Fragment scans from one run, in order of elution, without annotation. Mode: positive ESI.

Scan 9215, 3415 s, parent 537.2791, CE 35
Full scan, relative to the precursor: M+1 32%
mz:
247.2654, 347.4027, 391.3076, 418.2940, 436.5023, 501.4368, 502.3583, 519.3879, 520.4415
INTENSITY:
26, 83, 173, 40, 46, 42, 33, 999, 214

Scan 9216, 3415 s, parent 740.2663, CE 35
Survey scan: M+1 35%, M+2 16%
mz:
433.2669, 443.1312, 491.3105, 508.1294, 566.4264, 570.5451, 575.3403, 592.4147, 593.3182, 610.5441, 611.2943, 647.0333, 665.4326, 677.4647, 704.3214, 721.8852, 722.5427
INTENSITY:
82, 320, 22, 84, 24, 36, 67, 46, 347, 155, 999, 24, 385, 21, 41, 110, 203

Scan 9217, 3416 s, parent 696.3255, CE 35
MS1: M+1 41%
mz:
271.1162, 271.9625, 329.1584, 330.3218, 344.2513, 361.3358, 362.3107, 379.3048, 389.4213, 464.2675, 548.5369, 549.4534, 566.3031, 567.4427, 576.1959, 621.4036, 652.5190, 677.4916, 678.3985
INTENSITY:
35, 25, 21, 80, 21, 179, 599, 999, 21, 23, 32, 23, 142, 350, 21, 34, 36, 63, 140

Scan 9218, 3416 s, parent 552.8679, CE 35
mz:
241.2460, 275.2881, 341.8084, 358.7690, 374.4471, 405.2888, 406.1349, 406.7894, 423.1456, 424.1141, 436.3881, 450.4236, 451.3622, 469.9580, 478.9952, 479.8818, 487.8896, 488.7574, 490.7360, 505.8387, 506.4584, 508.5345, 515.0676, 515.7155, 534.3729, 535.2424, 538.7493, 543.4716
INTENSITY:
65, 149, 146, 52, 89, 62, 232, 102, 239, 62, 56, 76, 89, 171, 808, 159, 524, 114, 44, 124, 77, 54, 83, 61, 389, 203, 46, 999

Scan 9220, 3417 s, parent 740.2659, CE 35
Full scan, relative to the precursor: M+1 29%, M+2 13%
mz:
433.1942, 443.2279, 508.2877, 566.3448, 570.3929, 575.2291, 593.3073, 594.1877, 610.5079, 611.4128, 647.3555, 665.2549, 704.4156, 722.2845
INTENSITY:
79, 324, 95, 26, 31, 60, 373, 21, 177, 999, 24, 389, 26, 289

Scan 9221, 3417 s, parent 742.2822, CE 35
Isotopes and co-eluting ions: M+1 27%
mz:
492.2328, 510.2359, 578.3822, 595.3273, 596.3295, 613.2747, 614.3765, 649.3264, 650.3505, 667.3823, 668.4202, 707.4841, 724.3232, 725.3331
INTENSITY:
23, 21, 21, 472, 454, 141, 93, 25, 41, 29, 28, 27, 884, 999

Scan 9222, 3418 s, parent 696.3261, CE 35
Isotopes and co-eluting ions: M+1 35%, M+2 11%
mz:
271.0997, 272.1881, 330.3148, 347.3147, 361.3582, 362.4149, 379.3029, 389.3455, 433.9995, 518.8543, 548.4372, 549.4337, 566.3533, 567.3509, 620.2765, 677.3378, 678.4400
INTENSITY:
32, 20, 107, 69, 200, 735, 999, 29, 43, 20, 90, 66, 227, 304, 49, 90, 131

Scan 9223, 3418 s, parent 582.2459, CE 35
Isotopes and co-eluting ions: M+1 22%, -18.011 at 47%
mz:
257.2036, 308.2408, 332.2322, 404.2949, 405.3768, 409.2369, 410.2182, 412.2208, 417.4856, 421.2977, 427.2405, 428.2556, 434.4406, 435.2733, 439.1573, 452.2703, 453.2192, 462.2443, 489.2382, 507.2275, 508.5490, 537.5005, 545.2916, 546.3347, 563.4799, 564.3354, 565.2355, 572.2703
INTENSITY:
25, 32, 23, 66, 40, 409, 113, 27, 32, 437, 842, 199, 48, 203, 41, 36, 150, 29, 38, 205, 27, 23, 59, 60, 407, 999, 41, 26

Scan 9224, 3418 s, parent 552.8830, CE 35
mz:
275.2588, 276.2861, 313.3126, 341.8071, 374.3857, 376.9184, 397.2461, 405.3491, 406.3665, 423.4048, 432.2349, 470.0696, 478.8655, 479.9843, 487.8654, 488.7329, 492.4594, 493.4902, 505.9468, 506.8334, 508.9520, 514.8594, 515.5217, 521.5059, 534.3206, 535.3151, 536.3818, 543.4222
INTENSITY:
173, 39, 40, 144, 66, 38, 51, 72, 187, 108, 51, 133, 675, 83, 363, 57, 37, 36, 204, 49, 34, 47, 54, 86, 228, 163, 72, 999

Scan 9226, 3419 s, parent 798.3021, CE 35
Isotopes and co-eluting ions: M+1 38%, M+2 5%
mz:
259.1904, 274.2477, 275.1950, 343.2673, 377.2439, 453.3294, 489.3142, 507.3575, 548.4020, 549.4208, 576.3290, 577.3347, 594.3331, 595.2491, 633.3318, 634.3971, 635.4425, 651.3975, 652.3623, 669.2938, 670.3277, 705.4399, 723.2878, 724.4255, 762.3570, 763.4501, 780.3574, 781.3996
INTENSITY:
50, 37, 70, 108, 39, 47, 53, 52, 43, 29, 194, 81, 80, 40, 134, 119, 34, 999, 557, 398, 137, 64, 88, 45, 113, 83, 921, 548

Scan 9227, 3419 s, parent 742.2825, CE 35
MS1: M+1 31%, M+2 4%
mz:
449.1823, 492.2367, 510.2201, 595.3141, 596.3730, 613.2980, 614.3718, 649.3836, 650.4612, 667.3024, 724.3656, 725.3310
INTENSITY:
21, 31, 20, 461, 244, 117, 55, 38, 31, 27, 999, 597

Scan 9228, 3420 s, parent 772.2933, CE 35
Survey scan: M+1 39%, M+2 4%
mz:
271.0937, 433.0651, 575.3284, 576.4852, 589.4326, 593.2742, 594.3988, 607.3086, 608.3793, 611.2769, 625.3447, 626.3593, 636.3069, 637.2838, 643.2451, 644.2875, 697.2922, 698.4456, 718.3150, 719.2940, 722.4169, 723.3199, 736.5008, 737.4283, 740.3067, 741.3913, 754.3254, 755.3431
INTENSITY:
191, 139, 66, 57, 57, 214, 165, 56, 129, 190, 594, 431, 302, 266, 246, 193, 153, 124, 104, 69, 283, 250, 157, 221, 359, 372, 895, 999

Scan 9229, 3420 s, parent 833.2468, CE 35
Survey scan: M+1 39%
mz:
271.0896, 272.0790, 273.1167, 433.1454, 434.1700, 477.3249, 501.1246, 519.1763, 520.1981, 521.3085, 586.3002, 816.3280, 817.3688
INTENSITY:
592, 386, 54, 60, 50, 22, 20, 593, 999, 275, 126, 32, 26

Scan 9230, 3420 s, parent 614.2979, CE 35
mz:
283.0544, 355.1426, 384.2815, 404.2733, 412.4437, 415.3905, 435.1795, 449.4825, 453.2988, 467.1561, 468.1583, 484.6967, 485.4338, 507.4774, 534.5198, 539.4225, 549.5767, 564.3147, 569.6503, 578.0394, 582.0551, 583.5293, 585.5257, 592.4531, 595.5895, 596.5008, 599.8300, 604.7579
INTENSITY:
62, 67, 56, 134, 56, 61, 138, 139, 105, 541, 144, 83, 383, 101, 141, 246, 92, 288, 90, 132, 255, 91, 97, 57, 661, 999, 62, 67

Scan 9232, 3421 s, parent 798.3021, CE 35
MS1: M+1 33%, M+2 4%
mz:
259.1687, 275.2021, 343.2110, 377.2556, 489.3143, 491.3364, 506.2764, 507.3122, 508.3872, 525.2857, 548.4028, 566.3193, 576.3143, 577.4503, 594.2352, 595.3093, 633.3898, 634.3739, 651.3495, 652.4245, 669.3212, 670.3354, 705.4266, 723.3244, 762.3460, 763.5494, 780.3531, 781.4644
INTENSITY:
57, 41, 101, 52, 56, 40, 29, 66, 33, 28, 29, 36, 126, 65, 84, 31, 115, 149, 999, 460, 362, 123, 39, 94, 104, 52, 884, 463

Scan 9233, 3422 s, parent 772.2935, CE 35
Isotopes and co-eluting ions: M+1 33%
mz:
271.1653, 433.1829, 447.3107, 575.4891, 593.4017, 594.3776, 607.4988, 608.3705, 611.4075, 612.3940, 625.2352, 626.3990, 636.3214, 637.2197, 643.2396, 644.3173, 697.3506, 698.3541, 718.3484, 719.1154, 722.3744, 723.3481, 736.3068, 737.4319, 740.2151, 741.4460, 754.2188, 755.3439
INTENSITY:
257, 115, 52, 45, 132, 162, 45, 56, 86, 97, 390, 350, 154, 259, 78, 166, 54, 82, 55, 67, 230, 390, 95, 157, 291, 321, 508, 999

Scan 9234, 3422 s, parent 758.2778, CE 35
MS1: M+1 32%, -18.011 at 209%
mz:
281.1471, 365.3091, 379.3003, 433.2516, 455.4377, 526.1660, 565.4804, 575.3292, 584.4429, 592.7518, 593.4280, 609.9703, 611.2778, 628.4404, 629.3214, 660.5012, 665.3691, 683.3195, 714.6519, 722.4149, 739.6810, 740.3232, 741.8088
INTENSITY:
41, 30, 21, 35, 25, 20, 26, 27, 44, 28, 134, 57, 899, 77, 250, 35, 26, 63, 22, 552, 121, 999, 26

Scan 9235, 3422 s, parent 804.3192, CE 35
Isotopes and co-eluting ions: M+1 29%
mz:
435.3287, 446.1126, 447.1295, 474.0869, 493.4261, 510.4142, 514.8969, 557.4387, 560.2646, 607.4271, 625.3200, 628.2798, 639.5276, 643.3719, 657.3719, 665.8098, 668.3711, 675.1018, 729.6314, 750.1050, 752.3123, 754.1588, 768.2398, 768.8563, 772.3686, 785.6810, 786.4566
INTENSITY:
43, 21, 45, 21, 24, 21, 30, 40, 24, 78, 95, 23, 93, 30, 374, 23, 52, 79, 33, 43, 40, 258, 123, 34, 441, 121, 999

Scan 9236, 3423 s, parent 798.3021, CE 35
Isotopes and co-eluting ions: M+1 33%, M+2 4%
mz:
343.2896, 489.2638, 490.3070, 491.3312, 506.3376, 507.6001, 549.2723, 576.3471, 577.4779, 578.3185, 595.3271, 634.4627, 635.3848, 651.3934, 652.3701, 653.3677, 669.6718, 670.3425, 671.3292, 706.3496, 707.3005, 724.3344, 725.2300, 737.8600, 763.4273, 764.3480, 781.3245, 782.3663
INTENSITY:
69, 49, 44, 69, 47, 52, 47, 45, 112, 112, 39, 99, 123, 195, 881, 824, 38, 399, 256, 66, 61, 72, 62, 49, 123, 116, 999, 974

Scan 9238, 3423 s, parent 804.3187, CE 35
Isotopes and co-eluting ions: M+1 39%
mz:
426.3904, 447.2216, 497.2784, 543.0195, 606.9800, 607.5820, 617.4372, 625.3959, 639.2757, 643.4651, 657.2230, 668.2950, 675.4141, 679.3434, 711.7137, 737.0701, 740.3582, 744.4114, 749.9865, 754.3742, 767.7244, 768.3477, 772.3367, 773.4144, 782.8420, 785.6727, 786.4841, 793.0452
INTENSITY:
21, 52, 42, 26, 41, 37, 25, 87, 187, 40, 618, 85, 158, 24, 47, 29, 35, 21, 63, 308, 26, 100, 396, 42, 46, 271, 999, 25

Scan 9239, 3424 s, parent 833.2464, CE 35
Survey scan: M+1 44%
mz:
271.0714, 272.0595, 273.0779, 433.0855, 434.2255, 435.1190, 476.2358, 501.1112, 519.2025, 520.1895, 521.1849, 585.4019, 586.1801, 816.2498, 817.6229
INTENSITY:
611, 398, 55, 77, 59, 25, 26, 20, 703, 999, 207, 23, 76, 63, 32

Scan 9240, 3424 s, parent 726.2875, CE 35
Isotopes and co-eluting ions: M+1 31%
mz:
277.2535, 301.2920, 419.2192, 453.3889, 550.2891, 579.3220, 596.2005, 597.2720, 608.4045, 650.7629, 651.4476, 682.4390, 690.5834, 707.4025, 708.4645
INTENSITY:
28, 76, 999, 211, 48, 169, 83, 100, 74, 20, 24, 22, 25, 30, 332

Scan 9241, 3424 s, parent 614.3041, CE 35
mz:
228.9422, 300.1266, 339.3105, 404.3647, 435.3019, 436.3187, 449.3365, 453.3124, 466.1975, 467.3348, 468.4279, 484.2689, 485.4064, 538.9561, 550.3604, 552.9614, 562.9037, 564.1536, 570.1922, 577.8381, 580.8091, 581.8193, 582.4600, 595.4306, 596.4318, 597.4682, 599.5230, 604.8405
INTENSITY:
62, 49, 62, 63, 131, 90, 88, 125, 96, 465, 55, 138, 208, 86, 67, 45, 44, 280, 55, 47, 51, 100, 194, 451, 999, 64, 54, 102

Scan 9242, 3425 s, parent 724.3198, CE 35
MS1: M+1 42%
mz:
289.0114, 308.2227, 331.2791, 332.3064, 337.2468, 417.3730, 449.3502, 478.1497, 492.3148, 503.3590, 539.8455, 555.6765, 558.1430, 563.1567, 566.3151, 577.5386, 595.3802, 629.4815, 631.2772, 649.3058, 657.7773, 662.2665, 680.3994, 705.6306, 706.5960, 707.5434
INTENSITY:
24, 26, 66, 56, 21, 211, 200, 27, 207, 29, 20, 26, 37, 24, 21, 112, 999, 22, 20, 173, 70, 30, 24, 79, 101, 125

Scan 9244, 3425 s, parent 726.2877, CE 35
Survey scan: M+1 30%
mz:
301.2115, 418.2599, 419.3525, 453.3243, 550.3093, 579.4254, 596.2495, 597.3444, 608.4358, 651.4008, 707.7297, 708.4235
INTENSITY:
60, 27, 999, 75, 32, 120, 42, 100, 74, 49, 49, 247

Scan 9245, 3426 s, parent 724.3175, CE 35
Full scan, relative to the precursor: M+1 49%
mz:
235.1899, 287.1064, 340.3391, 400.4225, 405.3844, 417.2941, 449.3329, 492.3184, 519.7739, 569.8071, 577.3822, 594.6169, 595.3680, 637.9066, 639.3520, 648.4787, 649.4839, 656.6185, 657.8023, 670.6180, 679.6383, 680.4029, 696.4763, 702.2104, 705.7619, 706.5971, 707.5688, 715.4998
INTENSITY:
33, 25, 25, 33, 32, 342, 208, 206, 31, 25, 132, 43, 999, 29, 30, 80, 176, 26, 58, 25, 97, 40, 47, 56, 138, 123, 77, 41

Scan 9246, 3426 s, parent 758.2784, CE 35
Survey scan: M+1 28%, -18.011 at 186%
mz:
281.2258, 433.3568, 435.3065, 490.1435, 493.1968, 508.2996, 563.4698, 584.3187, 593.2377, 609.7260, 610.4807, 611.3776, 628.3326, 629.3894, 664.4371, 665.3375, 678.2271, 683.3904, 696.4334, 722.4146, 739.7584, 740.4250
INTENSITY:
51, 37, 37, 21, 21, 48, 29, 41, 172, 28, 78, 728, 72, 211, 21, 39, 28, 120, 24, 416, 284, 999

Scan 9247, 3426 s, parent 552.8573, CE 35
mz:
231.2315, 241.2826, 275.2465, 342.3279, 358.6910, 377.9031, 406.1211, 406.8514, 414.2493, 423.1614, 450.3024, 469.8823, 477.3620, 478.9585, 479.8170, 487.9586, 488.6912, 492.5305, 496.7712, 505.9275, 506.7794, 514.9017, 521.7216, 534.3824, 535.4941, 536.4046, 543.4238, 544.3713
INTENSITY:
51, 90, 174, 48, 61, 41, 258, 100, 55, 117, 95, 141, 84, 789, 148, 710, 115, 48, 45, 232, 108, 158, 79, 438, 235, 114, 999, 74

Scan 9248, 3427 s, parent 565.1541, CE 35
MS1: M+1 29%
mz:
257.2301, 271.1223, 386.2963, 403.1655, 417.3166, 418.3745, 433.1279, 435.2059, 436.2715, 489.2018, 504.4223, 505.4589, 520.5649, 532.3213, 546.3055, 547.3622
INTENSITY:
31, 999, 32, 52, 378, 110, 427, 135, 46, 77, 87, 40, 29, 22, 85, 114

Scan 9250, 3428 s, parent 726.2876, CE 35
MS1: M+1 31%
mz:
301.1257, 419.2820, 420.3896, 579.3307, 580.3753, 597.1703, 598.4260, 608.3901, 609.5372, 651.1991, 708.3930, 709.5233
INTENSITY:
55, 999, 443, 115, 93, 50, 32, 61, 29, 25, 57, 50

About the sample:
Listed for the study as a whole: Petroselinum crispum, blank sample
Mass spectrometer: LTQ-FT (Thermo Fisher Scientific)
Sample: tissue: root; cultivar: Paramount; treatment: cultivation shelf grown
Study: LC-MS analysis of parsley
Accession: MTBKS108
